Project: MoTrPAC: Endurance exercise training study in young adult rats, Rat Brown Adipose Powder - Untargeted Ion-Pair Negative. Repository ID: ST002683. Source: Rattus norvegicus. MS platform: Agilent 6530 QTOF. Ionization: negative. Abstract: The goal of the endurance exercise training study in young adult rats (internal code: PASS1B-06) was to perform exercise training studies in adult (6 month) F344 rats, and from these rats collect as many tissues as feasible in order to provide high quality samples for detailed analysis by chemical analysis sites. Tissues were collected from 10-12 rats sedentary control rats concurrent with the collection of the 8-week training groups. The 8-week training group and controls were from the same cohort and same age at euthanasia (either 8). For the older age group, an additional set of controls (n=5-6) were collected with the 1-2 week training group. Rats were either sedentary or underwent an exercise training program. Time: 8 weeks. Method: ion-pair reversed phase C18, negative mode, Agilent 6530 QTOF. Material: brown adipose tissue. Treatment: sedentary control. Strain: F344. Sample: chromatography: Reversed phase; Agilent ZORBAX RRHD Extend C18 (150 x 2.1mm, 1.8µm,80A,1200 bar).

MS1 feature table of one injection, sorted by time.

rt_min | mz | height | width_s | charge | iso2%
5.93 | 307.008 | 3.0e3 | 6 | - | -
5.93 | 296.009 | 2.7e3 | 5 | - | -
5.95 | 888.631 | 1.0e4 | 4 | - | -
5.95 | 586.855 | 6.4e3 | 4 | - | -
5.95 | 680.045 | 6.4e3 | 5 | 1 | -
5.95 | 737.742 | 6.2e3 | 4 | - | -
5.95 | 790.654 | 5.8e3 | 4 | - | -
5.95 | 446.820 | 5.3e3 | 7 | - | -
5.95 | 101.025 | 5.0e3 | 5 | - | -
5.95 | 242.034 | 4.7e3 | 4 | - | -
5.95 | 288.997 | 3.1e3 | 6 | - | -
5.95 | 440.999 | 3.0e3 | 6 | - | -
5.95 | 642.775 | 2.8e3 | 6 | - | -
5.95 | 285.023 | 2.7e3 | 4 | - | -
5.97 | 488.878 | 1.3e4 | 4 | - | -
5.97 | 618.162 | 6.6e3 | 5 | 1 | -
5.97 | 716.139 | 4.6e3 | 4 | - | -
5.97 | 544.797 | 4.3e3 | 7 | - | -
5.97 | 119.036 | 3.6e3 | 5 | - | -
5.97 | 590.096 | 3.1e3 | 3 | - | -
5.97 | 448.817 | 2.4e3 | 7 | - | -
5.97 | 560.143 | 2.3e3 | 5 | - | -
5.98 | 510.860 | 6.5e3 | 5 | - | -
5.98 | 860.709 | 2.5e3 | 7 | - | -
6.00 | 216.929 | 1.0e4 | 10 | - | -
6.00 | 728.794 | 5.7e3 | 4 | - | -
6.00 | 762.733 | 4.1e3 | 6 | - | -
6.00 | 320.826 | 3.0e3 | 4 | - | -
6.00 | 198.918 | 2.9e3 | 10 | - | -
6.00 | 664.756 | 2.9e3 | 5 | - | -
6.00 | 322.826 | 2.7e3 | 5 | - | -
6.00 | 800.004 | 2.7e3 | 10 | - | -
6.02 | 532.841 | 1.3e4 | 7 | - | -
6.02 | 630.818 | 1.3e4 | 6 | - | -
6.02 | 744.760 | 1.2e4 | 7 | - | -
6.02 | 842.736 | 8.5e3 | 6 | - | -
6.02 | 428.849 | 7.2e3 | 10 | - | -
6.02 | 434.864 | 6.1e3 | 10 | - | -
6.02 | 848.753 | 3.4e3 | 5 | - | -
6.02 | 962.695 | 3.0e3 | 5 | - | -
6.02 | 956.678 | 2.6e3 | 6 | - | -
6.03 | 132.900 | 1.0e4 | 17 | - | -
6.03 | 646.784 | 7.2e3 | 8 | - | -
6.03 | 99.926 | 5.1e3 | 19 | - | -
6.03 | 388.065 | 4.9e3 | 5 | - | -
6.03 | 750.777 | 4.1e3 | 7 | - | -
6.03 | 864.719 | 4.1e3 | 8 | - | -
6.03 | 336.887 | 3.2e3 | 12 | - | -
6.03 | 330.874 | 2.7e3 | 11 | - | -
6.05 | 456.011 | 9.8e3 | 15 | 1 | 73
6.05 | 652.799 | 3.5e3 | 10 | - | -
6.07 | 611.145 | 3.7e3 | 20 | 1 | -
6.07 | 548.808 | 3.0e3 | 10 | - | -
6.07 | 766.742 | 2.5e3 | 9 | - | -
6.08 | 153.868 | 4.2e3 | 18 | - | -
6.10 | 459.010 | 2.9e3 | 13 | - | -
6.12 | 399.948 | 1.1e4 | 16 | 1 | 79
6.12 | 155.866 | 3.1e3 | 17 | - | -
6.17 | 70.946 | 1.1e4 | 17 | - | -
6.18 | 436.943 | 3.4e3 | 12 | - | -
6.18 | 356.099 | 3.3e3 | 6 | 1 | -
6.20 | 72.943 | 8.2e3 | 17 | - | -
6.20 | 438.941 | 2.4e3 | 12 | - | -
6.23 | 378.981 | 7.5e3 | 8 | - | -
6.23 | 476.958 | 5.2e3 | 5 | - | -
6.25 | 654.976 | 5.5e3 | 7 | - | -
6.25 | 660.992 | 4.5e3 | 8 | 1 | -
6.25 | 758.969 | 3.9e3 | 7 | 1 | -
6.25 | 736.988 | 3.6e3 | 4 | 1 | -
6.25 | 774.935 | 2.6e3 | 8 | - | -
6.25 | 1012.983 | 2.4e3 | 6 | - | -
6.25 | 1034.966 | 2.4e3 | 8 | - | -
6.25 | 752.953 | 2.4e3 | 7 | 1 | -
6.27 | 356.999 | 1.4e4 | 8 | 1 | -
6.27 | 921.022 | 7.4e3 | 7 | 1 | 11
6.27 | 899.039 | 5.8e3 | 7 | 1 | -
6.27 | 915.005 | 5.0e3 | 7 | - | -
6.27 | 1175.034 | 4.3e3 | 5 | 1 | 20
6.27 | 525.072 | 4.1e3 | 5 | - | -
6.27 | 1181.051 | 4.1e3 | 6 | 1 | -
6.27 | 1018.999 | 3.4e3 | 7 | 1 | -
6.27 | 199.001 | 3.1e3 | 7 | - | -
6.27 | 943.004 | 2.9e3 | 6 | - | -
6.27 | 1197.017 | 2.6e3 | 6 | 1 | -
6.28 | 1083.074 | 1.1e4 | 6 | 1 | 11
6.28 | 1077.060 | 4.8e3 | 6 | 1 | 14
6.28 | 1039.112 | 4.4e3 | 5 | 1 | -
6.28 | 936.989 | 2.5e3 | 7 | 1 | -
6.28 | 1099.042 | 2.5e3 | 6 | 1 | 26
6.30 | 96.970 | 1.0e4 | 8 | - | -
6.30 | 358.948 | 8.8e3 | 14 | - | -
6.30 | 823.045 | 7.0e3 | 6 | 1 | 11
6.30 | 817.031 | 6.1e3 | 7 | 1 | 13
6.30 | 78.959 | 3.9e3 | 6 | - | -
6.30 | 592.975 | 3.6e3 | 6 | - | -
6.30 | 316.981 | 3.5e3 | 8 | - | -
6.30 | 598.992 | 2.5e3 | 8 | 1 | -
6.32 | 557.004 | 3.0e3 | 7 | 1 | -
6.33 | 277.023 | 3.5e3 | 4 | - | -
6.37 | 197.808 | 3.1e3 | 3 | - | -
6.37 | 195.811 | 2.6e3 | 4 | - | -
6.42 | 410.047 | 3.2e3 | 8 | - | -
6.45 | 307.035 | 9.9e3 | 11 | 1 | -
6.45 | 240.049 | 7.2e3 | 6 | - | -
6.45 | 419.048 | 6.2e3 | 6 | 1 | -
6.45 | 313.051 | 5.0e3 | 6 | - | -
6.45 | 346.048 | 4.4e3 | 6 | - | -
6.45 | 406.318 | 2.3e3 | 11 | 1 | -
6.47 | 201.038 | 1.3e4 | 7 | 1 | -
6.47 | 277.024 | 5.6e3 | 9 | - | -
6.47 | 483.049 | 2.9e3 | 11 | - | -
6.47 | 325.008 | 2.6e3 | 11 | - | -
6.47 | 352.062 | 2.5e3 | 6 | - | -
6.48 | 389.038 | 4.4e3 | 6 | 1 | -
6.48 | 458.059 | 2.7e3 | 7 | - | -
6.48 | 441.030 | 2.4e3 | 5 | - | -
6.50 | 247.013 | 6.9e3 | 11 | - | -
6.50 | 359.027 | 3.9e3 | 9 | - | -
6.50 | 111.020 | 3.4e3 | 6 | - | -
6.52 | 287.052 | 4.9e3 | 5 | - | -
6.52 | 329.017 | 4.8e3 | 11 | - | -
6.52 | 411.020 | 3.0e3 | 8 | - | -
6.52 | 371.003 | 2.7e3 | 6 | - | -
6.52 | 314.981 | 2.5e3 | 12 | - | -
6.53 | 229.012 | 1.0e4 | 6 | - | -
6.53 | 234.976 | 9.3e3 | 17 | - | -
6.53 | 171.028 | 4.2e3 | 8 | - | -
6.53 | 204.965 | 4.2e3 | 14 | - | -
6.53 | 286.969 | 3.6e3 | 9 | - | -
6.53 | 459.029 | 2.9e3 | 5 | - | -
6.53 | 611.144 | 2.8e3 | 18 | - | -
6.53 | 306.951 | 2.7e3 | 11 | - | -
6.53 | 336.963 | 2.4e3 | 7 | - | -
6.53 | 368.972 | 2.4e3 | 9 | - | -
6.53 | 428.994 | 2.3e3 | 12 | - | -
6.55 | 328.938 | 3.6e3 | 7 | - | -
6.55 | 349.051 | 2.7e3 | 13 | - | -
6.57 | 311.015 | 4.0e3 | 8 | - | -
6.57 | 511.025 | 3.4e3 | 10 | - | -
6.57 | 346.991 | 3.2e3 | 11 | - | -
6.57 | 348.974 | 2.7e3 | 7 | - | -
6.57 | 374.991 | 2.7e3 | 14 | - | -
6.58 | 489.042 | 1.3e4 | 7 | 1 | -
6.58 | 579.074 | 8.3e3 | 7 | 1 | -
6.58 | 388.957 | 6.2e3 | 9 | - | -
6.58 | 387.009 | 4.9e3 | 7 | - | -
6.58 | 408.991 | 4.6e3 | 9 | - | -
6.58 | 276.941 | 4.1e3 | 10 | - | -
6.58 | 398.982 | 4.0e3 | 13 | - | -
6.58 | 236.947 | 3.5e3 | 8 | - | -
6.58 | 266.958 | 3.3e3 | 10 | - | -
6.58 | 469.004 | 3.3e3 | 8 | - | -
6.58 | 160.962 | 2.8e3 | 7 | - | -
6.58 | 444.960 | 2.7e3 | 10 | - | -
6.58 | 404.972 | 2.7e3 | 9 | - | -
6.58 | 506.964 | 2.7e3 | 5 | - | -
6.58 | 347.046 | 2.6e3 | 5 | - | -
6.58 | 601.054 | 2.6e3 | 5 | - | -
6.58 | 577.065 | 2.4e3 | 6 | - | -
6.58 | 230.965 | 2.3e3 | 4 | - | -
6.60 | 378.981 | 1.1e4 | 9 | - | -
6.60 | 571.045 | 8.9e3 | 7 | 1 | -
6.60 | 281.004 | 6.9e3 | 9 | - | -
6.60 | 555.083 | 6.2e3 | 6 | - | -
6.60 | 299.006 | 6.1e3 | 14 | - | -
6.60 | 59.014 | 5.9e3 | 16 | - | -
6.60 | 401.046 | 5.5e3 | 7 | - | -
6.60 | 831.075 | 5.3e3 | 6 | - | -
6.60 | 200.955 | 5.2e3 | 7 | - | -
6.60 | 981.020 | 4.9e3 | 53 | - | -
6.60 | 236.971 | 4.0e3 | 17 | - | -
6.60 | 669.019 | 3.7e3 | 7 | - | -
6.60 | 943.004 | 3.7e3 | 10 | - | -
6.60 | 853.056 | 3.5e3 | 8 | - | -
6.60 | 363.011 | 3.4e3 | 6 | - | -
6.60 | 476.957 | 3.4e3 | 8 | - | -
6.60 | 436.942 | 3.1e3 | 14 | - | -
6.60 | 400.966 | 3.1e3 | 7 | - | -
6.60 | 490.994 | 3.0e3 | 8 | - | -
6.60 | 1083.074 | 2.8e3 | 5 | - | -
6.60 | 385.001 | 2.8e3 | 4 | - | -
6.60 | 282.957 | 2.7e3 | 10 | - | -
6.60 | 138.980 | 2.6e3 | 6 | - | -
6.60 | 951.030 | 2.5e3 | 6 | - | -
6.60 | 495.060 | 2.4e3 | 5 | - | -
6.60 | 520.999 | 2.3e3 | 9 | - | -
6.62 | 341.025 | 1.0e4 | 13 | - | -
6.62 | 801.064 | 8.7e3 | 6 | 1 | -
6.62 | 547.054 | 7.8e3 | 6 | - | -
6.62 | 316.980 | 7.3e3 | 13 | - | -
6.62 | 660.994 | 6.4e3 | 7 | - | -
6.62 | 639.010 | 6.1e3 | 8 | - | -
6.62 | 823.045 | 5.4e3 | 6 | 1 | -
6.62 | 807.083 | 5.2e3 | 5 | - | -
6.62 | 438.995 | 4.4e3 | 10 | - | -
6.62 | 563.019 | 4.2e3 | 8 | - | -
6.62 | 190.973 | 4.2e3 | 6 | - | -
6.62 | 921.020 | 3.8e3 | 8 | - | -
6.62 | 645.026 | 3.6e3 | 7 | - | -
6.62 | 364.968 | 3.2e3 | 7 | - | -
6.62 | 531.091 | 3.2e3 | 6 | - | -
6.62 | 758.971 | 3.0e3 | 7 | - | -
6.62 | 829.065 | 2.6e3 | 7 | - | -
6.62 | 691.002 | 2.5e3 | 8 | - | -
6.62 | 298.024 | 2.4e3 | 15 | - | -
6.63 | 356.998 | 1.1e4 | 10 | - | -
6.63 | 543.097 | 8.8e3 | 6 | 1 | -
6.63 | 491.114 | 3.4e3 | 4 | - | -
6.63 | 597.104 | 2.7e3 | 4 | - | -
6.63 | 445.011 | 2.7e3 | 9 | - | -
6.63 | 498.939 | 2.5e3 | 9 | - | -
6.63 | 667.011 | 2.4e3 | 7 | - | -
6.65 | 501.062 | 5.9e3 | 5 | - | -
6.65 | 381.038 | 5.7e3 | 5 | - | -
6.65 | 505.140 | 5.5e3 | 5 | - | -
6.65 | 605.047 | 4.7e3 | 4 | - | -
6.65 | 381.008 | 4.6e3 | 11 | - | -
6.65 | 367.088 | 4.0e3 | 5 | - | -
6.65 | 421.008 | 3.3e3 | 4 | - | -
6.65 | 346.296 | 3.2e3 | 18 | - | -
6.65 | 583.060 | 3.1e3 | 5 | - | -
6.65 | 382.993 | 3.1e3 | 7 | - | -
6.65 | 767.104 | 3.0e3 | 4 | - | -
6.65 | 507.075 | 2.9e3 | 4 | - | -
6.65 | 780.952 | 2.8e3 | 8 | - | -
6.65 | 318.976 | 2.8e3 | 12 | - | -
6.65 | 196.895 | 2.8e3 | 11 | - | -
6.65 | 561.076 | 2.7e3 | 4 | - | -
6.65 | 307.068 | 2.7e3 | 4 | - | -
6.67 | 217.003 | 1.3e4 | 13 | - | -
6.67 | 429.154 | 1.3e4 | 4 | - | -
6.67 | 407.172 | 1.1e4 | 4 | 1 | 32
6.67 | 130.944 | 9.0e3 | 7 | - | -
6.67 | 443.074 | 8.3e3 | 5 | - | -
6.67 | 141.017 | 7.6e3 | 11 | - | -
6.67 | 315.096 | 6.1e3 | 5 | - | -
6.67 | 379.044 | 5.6e3 | 6 | - | -
6.67 | 301.056 | 4.6e3 | 5 | - | -
6.67 | 132.923 | 4.2e3 | 12 | - | -
6.67 | 543.049 | 4.0e3 | 4 | - | -
6.67 | 146.983 | 3.5e3 | 4 | - | -
6.67 | 92.928 | 3.3e3 | 5 | - | -
6.67 | 423.010 | 3.2e3 | 5 | - | -
6.67 | 116.051 | 3.2e3 | 5 | - | -
6.67 | 263.037 | 3.2e3 | 4 | - | -
6.67 | 391.081 | 3.2e3 | 4 | - | -
6.67 | 117.928 | 2.8e3 | 10 | - | -
6.67 | 1037.933 | 2.6e3 | 27 | - | -
6.67 | 463.032 | 2.5e3 | 4 | - | -
6.67 | 99.926 | 2.4e3 | 6 | - | -
6.67 | 100.934 | 2.3e3 | 8 | - | -
6.68 | 103.040 | 6.0e3 | 4 | - | -
6.68 | 457.050 | 4.0e3 | 5 | - | -
6.68 | 483.027 | 3.8e3 | 4 | - | -
6.68 | 455.080 | 3.7e3 | 5 | - | -
6.70 | 397.078 | 1.2e4 | 3 | - | -
6.70 | 350.978 | 8.8e3 | 3 | - | -
6.70 | 297.036 | 8.6e3 | 3 | - | -
6.70 | 283.020 | 5.2e3 | 3 | - | -
6.70 | 484.960 | 4.9e3 | 3 | - | -
6.70 | 290.965 | 4.8e3 | 3 | - | -
6.70 | 401.026 | 4.3e3 | 8 | - | -
6.70 | 335.013 | 4.0e3 | 4 | - | -
6.70 | 550.994 | 3.8e3 | 4 | - | -
6.70 | 468.992 | 2.7e3 | 4 | - | -
6.70 | 491.042 | 2.6e3 | 8 | - | -
6.72 | 558.998 | 1.4e4 | 13 | - | -
6.72 | 253.009 | 8.3e3 | 27 | - | -
6.72 | 386.985 | 8.1e3 | 16 | - | -
6.72 | 268.977 | 7.9e3 | 26 | - | -
6.72 | 819.027 | 7.7e3 | 5 | - | -
6.72 | 461.046 | 6.3e3 | 8 | - | -
6.72 | 437.056 | 4.9e3 | 6 | - | -
6.72 | 656.975 | 4.4e3 | 16 | - | -
6.72 | 752.992 | 4.2e3 | 5 | - | -
6.72 | 713.047 | 3.7e3 | 5 | - | -
6.72 | 641.002 | 3.5e3 | 5 | - | -
6.72 | 1022.984 | 3.4e3 | 15 | - | -
6.72 | 1007.010 | 3.4e3 | 6 | - | -
6.72 | 844.955 | 3.0e3 | 12 | - | -
6.72 | 585.058 | 3.0e3 | 5 | - | -
6.72 | 1038.948 | 2.9e3 | 7 | - | -
6.72 | 672.941 | 2.6e3 | 5 | - | -
6.72 | 834.996 | 2.5e3 | 4 | - | -
6.73 | 991.040 | 1.4e4 | 6 | 1 | -
6.73 | 1179.020 | 7.1e3 | 6 | 1 | 33
6.73 | 828.988 | 7.1e3 | 10 | - | -
6.73 | 925.006 | 6.4e3 | 14 | 1 | -
6.73 | 1185.036 | 6.0e3 | 4 | - | -
6.73 | 1016.967 | 4.4e3 | 9 | 1 | -
6.73 | 822.971 | 4.2e3 | 8 | 1 | -
6.73 | 574.966 | 3.9e3 | 13 | - | -
6.73 | 363.033 | 3.8e3 | 8 | - | -
6.73 | 813.013 | 3.3e3 | 5 | - | -
6.73 | 885.061 | 3.0e3 | 8 | - | -
6.73 | 1079.056 | 2.8e3 | 5 | - | -
6.75 | 440.989 | 1.2e4 | 11 | 1 | -
6.75 | 570.953 | 1.2e4 | 8 | 1 | 43
6.75 | 634.992 | 1.0e4 | 9 | 1 | -
6.75 | 1112.986 | 7.8e3 | 9 | 1 | -
6.75 | 470.899 | 7.0e3 | 6 | - | -
6.75 | 1163.052 | 6.5e3 | 5 | 1 | -
6.75 | 985.024 | 5.9e3 | 8 | - | -
6.75 | 467.899 | 5.0e3 | 6 | - | -
6.75 | 400.936 | 4.7e3 | 8 | - | -
6.75 | 1157.036 | 4.3e3 | 5 | 1 | -
6.75 | 1188.982 | 4.3e3 | 7 | 1 | -
6.75 | 1194.995 | 4.2e3 | 7 | 1 | 102
6.75 | 380.976 | 4.0e3 | 10 | - | -
6.75 | 1001.002 | 3.8e3 | 7 | - | -
6.75 | 1051.948 | 3.3e3 | 25 | - | -
6.75 | 458.961 | 3.3e3 | 8 | - | -
6.75 | 603.049 | 3.0e3 | 4 | - | -
6.75 | 1002.996 | 2.9e3 | 5 | - | -
6.75 | 1105.974 | 2.7e3 | 6 | 1 | 38
6.75 | 469.901 | 2.6e3 | 7 | - | -
6.75 | 840.944 | 2.4e3 | 6 | - | -
6.77 | 742.967 | 1.4e4 | 6 | 1 | 40
6.77 | 918.993 | 1.3e4 | 9 | 1 | 15
6.77 | 398.940 | 9.7e3 | 9 | - | -
6.77 | 250.973 | 9.5e3 | 6 | - | -
6.77 | 881.040 | 9.1e3 | 5 | 1 | -
6.77 | 1083.986 | 9.0e3 | 5 | 1 | -
6.77 | 286.947 | 7.7e3 | 11 | 1 | 41
6.77 | 936.962 | 5.6e3 | 7 | 1 | 55
6.77 | 838.072 | 5.3e3 | 5 | - | -
6.77 | 666.058 | 5.1e3 | 7 | - | -
6.77 | 468.900 | 4.4e3 | 7 | - | -
6.77 | 994.984 | 4.4e3 | 8 | 1 | -
6.77 | 642.914 | 4.1e3 | 6 | - | -
6.77 | 1130.958 | 3.8e3 | 8 | - | -
6.77 | 640.913 | 3.4e3 | 5 | - | -
6.77 | 639.914 | 3.3e3 | 6 | - | -
6.77 | 636.927 | 2.9e3 | 4 | - | -
6.77 | 687.047 | 2.8e3 | 4 | - | -
6.77 | 764.949 | 2.8e3 | 9 | - | -
6.77 | 1034.942 | 2.7e3 | 6 | - | -
6.77 | 911.974 | 2.6e3 | 5 | - | -
6.77 | 814.929 | 2.4e3 | 6 | - | -
6.77 | 706.199 | 2.4e3 | 7 | - | -
6.78 | 140.986 | 5.4e3 | 5 | - | -
6.78 | 472.902 | 2.9e3 | 7 | - | -
6.78 | 466.900 | 2.7e3 | 8 | - | -
6.80 | 178.884 | 3.2e3 | 19 | - | -
6.80 | 272.953 | 3.0e3 | 12 | - | -
6.82 | 746.980 | 7.8e3 | 10 | - | -
6.82 | 502.987 | 7.5e3 | 6 | 1 | 35
6.82 | 940.974 | 4.1e3 | 11 | - | -
6.83 | 485.015 | 1.1e4 | 6 | 1 | -
6.83 | 435.020 | 6.8e3 | 5 | - | -
6.83 | 437.018 | 3.3e3 | 5 | - | -
6.83 | 1024.039 | 3.1e3 | 4 | - | -
6.83 | 389.096 | 2.6e3 | 6 | - | -
6.83 | 592.936 | 2.4e3 | 11 | - | -
6.85 | 330.974 | 1.4e4 | 6 | 1 | 40
6.85 | 417.049 | 1.1e4 | 5 | - | -
6.85 | 491.032 | 9.3e3 | 6 | 1 | -
6.85 | 373.023 | 7.7e3 | 7 | - | -
6.85 | 229.069 | 6.4e3 | 5 | - | -
6.85 | 263.008 | 6.0e3 | 6 | - | -
6.85 | 261.029 | 5.3e3 | 7 | - | -
6.85 | 506.998 | 5.2e3 | 5 | - | -
6.85 | 367.054 | 4.8e3 | 5 | - | -
6.85 | 445.050 | 4.4e3 | 7 | - | -
6.85 | 305.055 | 4.2e3 | 6 | - | -
6.85 | 439.030 | 3.8e3 | 5 | - | -
6.85 | 679.010 | 3.3e3 | 5 | - | -
6.85 | 457.004 | 2.9e3 | 5 | - | -
6.85 | 543.077 | 2.9e3 | 4 | - | -
6.85 | 349.080 | 2.7e3 | 4 | - | -
6.87 | 379.039 | 5.6e3 | 7 | - | -
6.87 | 395.004 | 4.9e3 | 6 | - | -
6.87 | 767.057 | 4.6e3 | 6 | - | -
6.87 | 218.981 | 4.4e3 | 7 | - | -
6.87 | 789.039 | 3.8e3 | 6 | - | -
6.87 | 352.955 | 3.6e3 | 6 | - | -
6.87 | 611.042 | 3.4e3 | 4 | - | -
6.87 | 185.043 | 3.2e3 | 5 | - | -
6.87 | 313.007 | 3.0e3 | 8 | - | -
6.87 | 318.076 | 2.9e3 | 5 | - | -
6.87 | 524.970 | 2.6e3 | 6 | - | -
6.87 | 477.009 | 2.6e3 | 7 | - | -
6.87 | 387.057 | 2.4e3 | 4 | - | -
6.87 | 300.984 | 2.3e3 | 5 | - | -
6.88 | 189.040 | 1.1e4 | 5 | - | -
6.88 | 617.026 | 4.2e3 | 10 | - | -
6.88 | 344.057 | 3.9e3 | 4 | - | -
6.88 | 961.051 | 3.1e3 | 6 | 1 | -
6.88 | 672.086 | 2.7e3 | 6 | - | -
6.88 | 361.055 | 2.4e3 | 5 | - | -
6.90 | 595.044 | 1.3e4 | 7 | 1 | 14
6.90 | 178.845 | 8.4e3 | 6 | - | -
6.90 | 132.923 | 8.3e3 | 9 | - | -
6.90 | 346.057 | 7.2e3 | 5 | - | -
6.90 | 180.842 | 6.5e3 | 7 | - | -
6.90 | 500.073 | 6.3e3 | 7 | - | -
6.90 | 160.843 | 6.0e3 | 4 | - | -
6.90 | 328.059 | 5.8e3 | 7 | - | -
6.90 | 115.921 | 5.7e3 | 8 | - | -
6.90 | 1001.922 | 3.8e3 | 6 | - | -
